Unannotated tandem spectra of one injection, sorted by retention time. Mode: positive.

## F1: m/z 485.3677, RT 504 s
(90.977 6), (107.083 6), (175.143 4), (196.088 4), (228.237 6), (230.022 4), (232.102 5), (250.151 4), (251.083 4), (282.875 4), (284.268 4), (290.143 5), (384.849 4), (385.142 4), (386.848 4), (391.236 4), (415.942 4), (449.297 4), (482.469 5), (483.348 4), (483.387 6), (485.367 100)

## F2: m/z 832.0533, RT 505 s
(96.942 4), (115.075 6), (131.071 7), (157.104 4), (166.095 5), (173.085 5), (175.134 6), (188.104 4), (205.162 5), (215.149 4), (255.163 4), (276.165 4), (309.116 5), (313.250 4), (354.114 4), (367.202 7), (448.298 4), (451.257 6), (505.342 7), (682.137 4), (802.555 12), (832.052 100)

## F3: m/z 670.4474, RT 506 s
(117.093 3), (157.122 3), (321.238 2), (331.181 2), (389.221 4), (389.260 2), (429.296 2), (447.270 2), (498.325 2), (563.362 2), (610.089 2), (610.414 2), (610.752 2), (616.432 2), (621.421 3), (632.442 2), (641.442 11), (641.941 5), (642.445 2), (642.965 3), (667.530 2), (670.447 100)

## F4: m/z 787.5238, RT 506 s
(102.072 3), (108.085 2), (117.092 5), (157.125 3), (164.938 2), (175.137 2), (231.109 2), (252.158 2), (389.253 2), (447.298 2), (565.335 2), (616.101 2), (621.447 2), (623.368 2), (726.759 2), (739.458 2), (750.523 2), (758.517 2), (759.024 4), (759.522 2), (785.536 2), (787.522 100)

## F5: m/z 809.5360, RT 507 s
(115.076 5), (117.092 3), (144.081 2), (157.125 4), (186.128 2), (233.179 3), (235.167 2), (341.226 2), (377.191 3), (389.257 4), (483.360 2), (563.390 2), (565.270 3), (667.411 4), (726.475 2), (780.517 3), (781.037 3), (782.229 3), (783.525 3), (806.405 2), (807.526 4), (809.535 100)

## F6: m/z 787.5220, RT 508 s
(99.081 3), (103.037 2), (117.092 5), (157.101 2), (175.135 6), (215.156 2), (233.179 2), (311.268 2), (313.207 3), (331.217 2), (333.157 3), (389.254 3), (447.303 2), (506.309 2), (507.284 3), (727.503 2), (743.152 3), (758.518 4), (759.014 2), (759.532 2), (785.519 2), (787.522 100)

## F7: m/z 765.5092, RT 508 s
(108.089 2), (116.079 1), (175.133 3), (233.175 2), (291.217 2), (383.718 1), (405.216 3), (419.259 2), (447.296 2), (464.265 2), (505.333 2), (521.306 1), (545.370 2), (579.348 2), (695.430 2), (718.245 1), (736.509 4), (737.001 2), (737.516 2), (756.735 2), (763.526 2), (765.507 100)

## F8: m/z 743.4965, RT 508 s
(87.059 2), (99.089 2), (108.086 4), (115.075 4), (117.092 6), (131.073 2), (137.110 2), (158.127 2), (175.132 3), (186.124 2), (285.146 2), (289.118 2), (361.192 3), (377.227 2), (417.853 2), (428.107 2), (433.273 2), (477.277 2), (683.462 3), (714.487 2), (723.497 2), (743.496 100)

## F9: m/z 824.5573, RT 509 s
(133.092 4), (161.120 4), (166.130 4), (172.115 4), (186.126 4), (195.114 4), (236.104 3), (274.966 4), (313.204 5), (377.181 3), (383.189 4), (407.252 4), (469.306 4), (486.813 3), (550.362 3), (755.480 8), (787.492 6), (807.516 3), (808.516 5), (821.038 4), (821.535 5), (824.557 100)

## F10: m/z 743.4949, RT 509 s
(79.067 1), (99.079 1), (103.074 1), (108.086 4), (117.092 1), (135.091 1), (175.134 1), (313.200 1), (361.188 1), (433.288 2), (535.312 1), (593.347 1), (683.779 2), (691.429 1), (709.445 1), (714.482 4), (714.987 2), (740.471 1), (741.464 2), (741.519 1), (741.981 1), (743.494 100)

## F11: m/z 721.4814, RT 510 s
(103.040 2), (104.044 2), (108.086 3), (117.094 4), (123.118 2), (157.123 3), (161.086 2), (175.136 4), (337.285 2), (389.257 3), (390.256 2), (433.257 2), (521.336 3), (526.336 2), (607.354 2), (664.785 2), (692.976 3), (693.480 2), (718.462 2), (718.802 2), (719.105 2), (721.481 100)

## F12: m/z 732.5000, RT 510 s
(99.080 20), (103.040 39), (175.138 23), (205.111 32), (361.187 40), (389.255 19), (406.333 35), (419.230 100), (477.272 20), (535.317 22), (563.378 25), (591.339 34), (593.359 29), (594.368 26), (651.396 22), (652.406 42), (673.770 23), (709.447 39), (710.449 20), (710.456 26), (729.485 26), (730.496 29)

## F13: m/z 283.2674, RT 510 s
(81.071 60), (91.054 91), (93.071 78), (95.083 100), (97.066 58), (97.106 60), (105.076 56), (107.097 51), (109.106 65), (130.131 64), (134.094 67), (135.120 64), (139.116 64), (141.088 56), (148.043 67), (151.855 60), (163.153 85), (177.161 59), (192.187 56), (225.130 68), (240.273 69), (249.848 52)

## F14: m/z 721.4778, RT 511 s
(103.040 2), (108.086 1), (117.090 1), (157.126 2), (233.181 1), (313.201 2), (327.221 1), (331.210 1), (351.292 1), (375.201 3), (389.250 2), (433.247 2), (441.753 1), (505.331 1), (549.335 2), (621.426 1), (664.433 2), (664.773 2), (692.471 4), (692.983 1), (719.455 1), (721.477 100)

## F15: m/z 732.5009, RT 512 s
(103.039 56), (117.095 100), (136.064 30), (234.178 41), (361.183 42), (389.262 54), (419.234 41), (447.292 41), (477.272 52), (535.311 78), (549.376 32), (593.363 43), (621.426 31), (650.427 31), (651.420 58), (709.437 70), (728.801 45), (728.968 36), (729.167 34), (729.491 85), (729.971 76), (730.992 36)

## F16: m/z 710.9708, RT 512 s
(103.037 79), (117.090 41), (157.121 37), (158.122 31), (173.102 31), (179.095 37), (317.152 45), (433.236 62), (434.231 42), (491.276 100), (549.315 68), (607.358 76), (649.749 34), (654.077 50), (654.422 51), (654.774 32), (655.440 32), (665.403 89), (677.439 56), (707.476 30), (707.958 36), (708.425 59)

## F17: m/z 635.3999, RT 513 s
(88.048 10), (117.089 13), (168.112 10), (175.125 16), (226.949 11), (233.171 10), (240.954 12), (255.158 10), (331.198 14), (368.686 10), (371.231 10), (447.285 16), (503.306 12), (511.838 10), (554.964 13), (565.380 15), (576.372 19), (577.379 12), (586.019 11), (632.713 12), (633.418 26), (635.400 100)

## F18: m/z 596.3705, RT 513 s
(108.082 11), (144.075 11), (173.079 21), (175.135 13), (255.139 11), (331.198 14), (349.171 13), (354.076 11), (371.227 12), (389.245 11), (404.735 11), (431.755 11), (447.288 13), (449.270 11), (465.212 14), (468.307 13), (476.264 11), (494.063 11), (546.338 11), (549.344 13), (591.365 13), (596.369 100)

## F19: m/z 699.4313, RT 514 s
(117.084 3), (301.129 3), (309.214 3), (331.164 4), (389.206 3), (417.235 3), (437.216 3), (447.244 3), (535.326 4), (579.345 3), (624.714 3), (639.402 4), (640.067 5), (644.067 4), (652.391 4), (653.057 3), (661.379 3), (670.428 8), (670.929 3), (671.430 4), (696.396 3), (699.430 100)

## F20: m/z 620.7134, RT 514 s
(105.000 10), (108.083 11), (115.071 9), (117.087 9), (157.121 13), (175.126 16), (177.052 10), (216.096 10), (292.904 11), (358.730 9), (389.230 11), (393.951 13), (413.951 13), (429.268 11), (447.271 20), (477.964 13), (539.985 26), (557.991 20), (566.022 16), (566.353 9), (618.387 13), (620.711 100)

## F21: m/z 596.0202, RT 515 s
(89.061 13), (108.080 14), (144.069 22), (157.093 12), (233.168 17), (278.089 12), (313.200 22), (340.355 16), (381.199 12), (382.205 18), (389.235 24), (393.192 12), (419.227 13), (496.273 12), (541.990 14), (553.314 13), (554.844 14), (563.350 12), (579.355 12), (590.379 12), (592.699 17), (596.021 100)

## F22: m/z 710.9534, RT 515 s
(57.915 36), (104.042 38), (117.086 71), (161.074 53), (175.122 51), (233.170 38), (373.211 42), (374.233 46), (375.178 39), (389.243 38), (425.266 47), (433.226 82), (434.219 39), (480.253 39), (505.310 64), (572.376 39), (654.060 54), (654.406 45), (654.740 100), (707.427 60), (708.428 41), (708.741 49)

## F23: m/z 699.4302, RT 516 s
(89.059 2), (90.972 2), (115.075 2), (117.087 2), (177.106 2), (239.141 2), (331.158 2), (361.211 2), (535.334 2), (563.362 2), (637.398 2), (639.404 2), (639.732 5), (640.062 2), (640.391 2), (643.556 1), (644.411 5), (669.527 2), (670.432 4), (670.927 4), (671.447 3), (699.433 100)

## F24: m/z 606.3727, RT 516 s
(103.037 8), (157.120 10), (166.091 17), (286.284 9), (363.133 8), (389.236 9), (419.210 10), (437.216 9), (456.264 8), (461.267 12), (483.111 7), (491.788 9), (505.313 8), (551.357 20), (551.676 17), (563.361 8), (577.824 8), (592.370 7), (603.681 12), (604.031 8), (604.411 8), (606.369 100)

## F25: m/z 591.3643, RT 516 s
(89.058 9), (117.082 11), (122.102 8), (144.074 14), (174.992 12), (175.128 10), (186.116 8), (246.192 9), (315.172 15), (327.177 9), (389.236 9), (408.178 9), (446.760 9), (505.330 9), (527.816 11), (553.296 9), (561.988 8), (588.661 18), (589.013 21), (589.356 14), (589.390 10), (591.358 100)

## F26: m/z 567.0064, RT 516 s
(89.052 14), (103.031 15), (137.105 13), (147.041 15), (158.954 30), (169.107 16), (175.084 13), (226.943 21), (248.308 14), (319.124 18), (331.201 22), (349.177 17), (389.244 17), (429.276 16), (432.258 20), (433.253 22), (465.118 14), (505.310 26), (506.323 16), (547.669 20), (565.358 19), (567.005 100)

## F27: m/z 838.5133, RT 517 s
(108.079 3), (115.069 3), (116.071 3), (137.102 3), (147.099 3), (186.115 3), (190.777 3), (194.092 3), (226.944 4), (233.169 4), (371.220 3), (377.167 4), (390.240 5), (455.263 3), (462.092 3), (621.387 3), (668.362 3), (753.385 3), (774.799 3), (809.510 6), (811.020 3), (838.513 100)

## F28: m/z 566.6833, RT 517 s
(90.976 12), (147.085 12), (213.156 12), (226.952 18), (284.289 16), (313.195 13), (366.201 12), (371.231 12), (372.236 16), (389.242 16), (421.698 14), (435.216 14), (447.278 19), (461.269 16), (493.251 12), (503.313 20), (505.325 32), (505.816 12), (540.693 12), (547.350 19), (563.364 15), (566.681 100)

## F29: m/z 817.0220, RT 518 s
(117.089 5), (133.084 3), (147.066 4), (175.134 3), (177.113 5), (275.110 2), (293.207 3), (313.197 2), (389.244 2), (454.268 2), (461.260 3), (505.343 2), (563.366 3), (639.390 2), (742.626 3), (783.550 2), (787.524 3), (788.005 4), (795.453 3), (808.961 2), (814.035 3), (817.019 100)

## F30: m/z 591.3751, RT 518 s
(87.045 9), (113.135 8), (120.076 12), (124.078 8), (150.068 8), (161.133 9), (167.036 9), (187.098 8), (286.327 8), (373.257 7), (384.708 8), (388.225 8), (447.259 11), (505.294 8), (563.349 9), (567.313 12), (585.869 8), (588.685 7), (589.373 11), (589.419 8), (589.683 12), (591.371 100)

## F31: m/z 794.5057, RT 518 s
(96.892 2), (108.086 3), (117.088 5), (131.065 2), (157.098 2), (175.127 4), (177.106 2), (206.139 2), (233.169 2), (293.196 2), (314.191 2), (387.232 2), (389.242 2), (405.207 2), (437.190 2), (505.283 2), (560.300 2), (720.479 2), (761.965 3), (791.828 3), (792.496 2), (794.505 100)

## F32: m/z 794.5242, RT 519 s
(94.054 2), (108.086 2), (115.074 2), (117.092 3), (147.069 2), (157.103 2), (233.175 2), (244.170 2), (387.203 2), (463.258 2), (521.300 3), (632.424 2), (733.493 2), (741.082 2), (748.189 2), (765.521 2), (766.036 4), (791.513 3), (791.835 2), (792.172 5), (792.504 2), (794.522 100)

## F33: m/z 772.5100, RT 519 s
(108.088 2), (115.075 2), (117.092 3), (131.070 2), (158.965 1), (175.133 3), (186.128 2), (233.174 2), (419.231 2), (477.274 1), (478.286 1), (505.336 1), (580.452 1), (661.453 1), (711.507 1), (712.810 1), (736.498 1), (743.506 2), (744.519 2), (752.469 1), (768.985 2), (772.510 100)

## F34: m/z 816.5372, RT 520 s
(87.043 3), (89.058 3), (117.092 6), (186.121 6), (195.140 3), (203.061 3), (235.120 3), (235.159 3), (244.170 3), (269.989 3), (290.950 4), (399.263 3), (428.169 3), (479.290 3), (505.401 3), (526.871 3), (596.370 4), (739.451 6), (784.508 3), (797.506 3), (813.304 3), (816.535 100)

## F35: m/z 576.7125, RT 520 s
(87.042 12), (117.092 22), (133.085 16), (144.075 13), (178.116 14), (301.145 14), (301.218 12), (343.149 10), (393.216 11), (416.250 12), (429.292 12), (446.764 10), (463.305 10), (476.795 11), (526.200 11), (529.327 12), (570.357 11), (573.393 15), (574.356 11), (574.430 11), (575.016 11), (576.707 100)

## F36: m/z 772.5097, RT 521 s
(103.039 2), (108.086 2), (184.941 1), (291.216 1), (294.934 1), (313.199 2), (331.208 2), (361.184 2), (389.247 2), (447.302 1), (477.267 3), (477.311 2), (535.310 1), (563.367 2), (593.345 1), (713.138 1), (743.505 2), (744.009 2), (744.518 2), (748.163 2), (770.995 1), (772.509 100)

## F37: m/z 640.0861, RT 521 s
(103.035 9), (313.191 9), (315.219 9), (331.205 9), (333.189 8), (389.256 10), (418.259 7), (447.291 11), (448.295 10), (454.277 8), (503.314 10), (520.801 8), (526.835 7), (580.725 11), (581.048 10), (581.389 10), (581.730 10), (585.725 10), (637.401 12), (637.724 13), (638.066 10), (640.083 100)

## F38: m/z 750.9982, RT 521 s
(103.039 2), (117.093 3), (157.123 2), (233.180 2), (255.162 2), (317.156 3), (331.222 2), (375.208 3), (491.280 2), (506.331 2), (665.401 2), (690.984 2), (721.488 3), (722.009 2), (722.987 3), (747.480 5), (747.828 6), (748.157 5), (748.483 3), (748.569 2), (749.167 4), (750.998 100)

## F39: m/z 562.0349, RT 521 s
(87.043 11), (99.080 13), (107.070 13), (133.088 16), (213.115 11), (254.100 11), (305.165 11), (323.962 11), (352.223 10), (363.253 12), (389.255 13), (421.234 10), (425.258 16), (448.298 11), (461.272 10), (495.325 11), (498.814 10), (505.349 15), (514.311 11), (559.383 16), (560.358 10), (562.034 100)

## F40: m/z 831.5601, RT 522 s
(99.081 2), (108.084 3), (115.074 2), (117.090 7), (133.086 2), (157.104 4), (173.100 2), (176.164 2), (177.114 2), (273.183 2), (508.283 2), (562.691 2), (758.030 2), (769.505 2), (793.503 2), (801.552 3), (827.534 4), (827.842 3), (828.008 3), (829.530 2), (830.047 3), (831.560 100)

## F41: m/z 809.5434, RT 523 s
(141.959 2), (151.088 3), (158.102 2), (186.120 2), (447.292 2), (448.267 2), (461.283 3), (493.325 2), (505.330 2), (563.364 2), (568.367 2), (621.416 3), (698.123 2), (715.777 2), (716.453 2), (725.481 4), (732.155 2), (737.010 2), (750.499 2), (783.504 3), (807.518 3), (809.542 100)

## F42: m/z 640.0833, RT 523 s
(89.059 6), (108.084 11), (117.099 6), (134.091 6), (277.216 6), (286.083 7), (389.243 7), (498.291 7), (553.358 9), (563.367 7), (580.722 14), (585.379 10), (620.396 7), (622.432 6), (623.710 6), (634.635 8), (636.412 10), (637.384 18), (637.726 11), (638.080 6), (638.380 9), (640.082 100)

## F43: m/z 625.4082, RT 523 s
(186.131 7), (382.709 9), (389.250 11), (396.228 7), (440.245 9), (451.215 8), (451.250 8), (455.998 8), (463.292 8), (476.004 10), (477.300 7), (505.334 17), (534.825 9), (535.337 7), (540.005 11), (585.348 8), (601.715 11), (622.031 72), (622.722 9), (623.036 26), (623.383 15), (625.405 100)

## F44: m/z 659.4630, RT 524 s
(117.088 59), (157.124 26), (186.125 24), (233.174 19), (313.200 41), (331.209 22), (332.212 20), (353.268 19), (389.250 58), (390.254 33), (429.284 23), (445.272 29), (446.286 19), (447.292 100), (448.298 27), (503.316 20), (505.331 62), (506.339 21), (563.378 54), (603.402 19), (621.417 69), (655.761 23)

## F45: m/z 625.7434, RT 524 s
(117.089 9), (132.989 6), (177.111 8), (349.280 6), (389.252 7), (415.979 5), (429.282 7), (482.267 5), (507.328 7), (570.714 10), (582.035 6), (596.298 5), (603.407 7), (614.391 7), (616.378 5), (621.403 7), (622.032 12), (622.719 7), (623.037 31), (623.535 6), (624.038 11), (625.739 100)

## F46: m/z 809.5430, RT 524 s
(87.043 4), (101.061 4), (115.074 8), (117.089 6), (175.133 5), (186.913 5), (193.147 5), (196.023 4), (227.115 5), (255.155 5), (389.245 6), (435.251 5), (454.779 5), (486.311 5), (519.325 4), (609.376 10), (667.430 4), (752.514 5), (772.518 4), (773.004 4), (807.171 5), (809.540 100)

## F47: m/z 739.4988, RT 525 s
(103.040 99), (108.083 42), (115.076 80), (117.089 54), (233.176 46), (317.153 68), (331.219 50), (433.240 82), (491.280 61), (492.311 43), (549.315 58), (607.360 84), (665.401 100), (670.449 46), (670.959 44), (678.436 43), (678.805 59), (679.132 55), (718.116 76), (718.458 70), (723.452 92), (736.491 59)

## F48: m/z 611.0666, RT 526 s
(89.059 7), (117.091 7), (124.078 7), (133.083 7), (175.093 6), (175.134 6), (313.197 6), (349.186 6), (360.198 7), (389.250 7), (407.192 9), (430.849 7), (447.286 9), (448.294 5), (461.267 7), (477.298 6), (505.331 12), (505.791 6), (592.857 7), (608.042 6), (608.715 7), (611.065 100)

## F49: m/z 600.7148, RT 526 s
(89.059 10), (117.091 17), (157.125 8), (186.132 12), (217.084 9), (293.184 7), (331.208 9), (338.201 6), (343.151 6), (371.236 7), (377.207 6), (401.771 6), (411.240 10), (447.294 11), (479.278 8), (503.322 6), (523.318 7), (528.333 7), (581.385 11), (581.710 7), (589.159 7), (600.714 100)

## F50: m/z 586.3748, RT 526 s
(95.051 5), (101.063 9), (109.065 5), (117.093 9), (138.014 5), (147.102 7), (287.160 5), (319.133 6), (331.210 7), (377.173 12), (377.210 7), (389.248 5), (424.784 6), (447.293 5), (447.301 7), (489.295 6), (490.810 12), (505.338 6), (566.701 8), (577.855 6), (584.863 6), (586.372 100)

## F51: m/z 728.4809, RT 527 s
(108.085 2), (147.100 2), (157.119 2), (175.132 2), (186.121 3), (205.138 2), (233.175 3), (273.130 2), (389.242 2), (505.339 2), (563.362 2), (631.370 2), (670.443 2), (699.478 4), (699.977 2), (700.473 2), (703.459 4), (703.777 2), (704.135 2), (704.626 3), (725.769 2), (728.482 100)

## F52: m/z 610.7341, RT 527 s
(79.062 5), (117.092 9), (133.086 8), (137.101 5), (177.113 6), (178.117 6), (331.211 9), (382.225 5), (389.254 8), (390.226 6), (411.249 6), (437.243 5), (447.291 6), (451.250 5), (469.290 6), (505.321 5), (586.380 7), (591.900 5), (608.049 6), (608.384 13), (610.731 100)

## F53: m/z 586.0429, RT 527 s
(103.045 8), (133.085 9), (175.137 9), (215.130 8), (233.173 14), (319.136 9), (375.235 11), (389.247 11), (390.257 14), (429.296 11), (446.761 7), (469.288 7), (494.261 11), (505.340 9), (506.343 10), (519.313 8), (531.864 7), (545.353 10), (574.903 8), (582.722 9), (583.386 10), (586.040 100)

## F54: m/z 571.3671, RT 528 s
(79.066 10), (87.065 11), (103.038 12), (130.082 10), (133.086 16), (175.130 12), (184.897 16), (249.174 11), (313.195 11), (331.209 12), (333.146 15), (367.219 12), (372.243 12), (374.221 10), (389.253 21), (431.779 10), (448.305 10), (497.807 11), (504.829 15), (505.332 21), (563.385 13), (571.362 100)

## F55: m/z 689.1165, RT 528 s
(89.059 5), (99.081 3), (177.114 4), (379.229 4), (391.236 4), (462.268 5), (479.280 5), (491.309 4), (521.330 4), (595.364 7), (607.402 4), (629.421 9), (629.756 16), (634.092 5), (634.425 8), (658.979 4), (685.937 5), (686.081 4), (686.431 4), (686.767 4), (687.438 6), (689.116 100)

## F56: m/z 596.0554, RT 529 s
(79.061 5), (117.094 8), (177.113 6), (184.888 4), (255.157 4), (302.176 7), (305.158 4), (312.326 5), (331.210 5), (360.209 6), (389.254 5), (421.203 5), (429.289 7), (445.272 6), (447.290 12), (451.246 5), (563.369 7), (570.324 5), (593.364 13), (593.702 7), (594.377 8), (596.053 100)

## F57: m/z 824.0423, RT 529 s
(115.075 3), (133.088 3), (147.075 2), (175.131 2), (186.124 3), (190.156 2), (244.165 2), (347.208 2), (447.307 4), (505.341 2), (637.414 2), (695.435 2), (781.503 2), (786.532 3), (787.047 2), (788.051 2), (794.547 4), (795.491 2), (811.519 3), (813.520 2), (821.873 3), (824.042 100)

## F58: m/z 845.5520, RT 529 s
(99.078 4), (108.086 4), (115.075 6), (135.115 4), (157.154 4), (197.111 4), (233.172 3), (245.159 4), (304.924 3), (313.200 4), (315.134 4), (357.193 4), (363.196 5), (447.291 4), (563.457 4), (780.644 4), (782.534 4), (796.987 4), (816.551 5), (842.009 4), (843.492 4), (845.555 100)

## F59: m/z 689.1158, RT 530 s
(102.101 5), (103.073 5), (117.092 5), (175.136 7), (191.128 8), (255.157 6), (371.242 8), (389.215 6), (394.208 6), (435.250 5), (447.292 5), (462.272 9), (549.352 6), (629.416 15), (629.749 14), (630.081 16), (630.443 6), (634.419 13), (681.643 6), (686.422 5), (686.708 5), (689.112 100)

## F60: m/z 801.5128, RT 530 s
(87.043 2), (103.039 1), (117.089 2), (147.068 1), (157.120 2), (175.127 2), (313.194 3), (401.238 1), (447.289 2), (651.392 2), (653.392 1), (679.457 1), (709.426 1), (727.539 1), (738.487 1), (763.227 1), (765.502 2), (772.518 2), (773.015 3), (773.501 2), (798.469 2), (801.514 100)

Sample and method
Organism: Mus musculus
MS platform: maXis
Material: feces
Method: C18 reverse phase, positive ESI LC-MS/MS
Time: day after treatment: d15
Treatment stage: Post-treatment
Treatment: pHMO in drinking water
Accession: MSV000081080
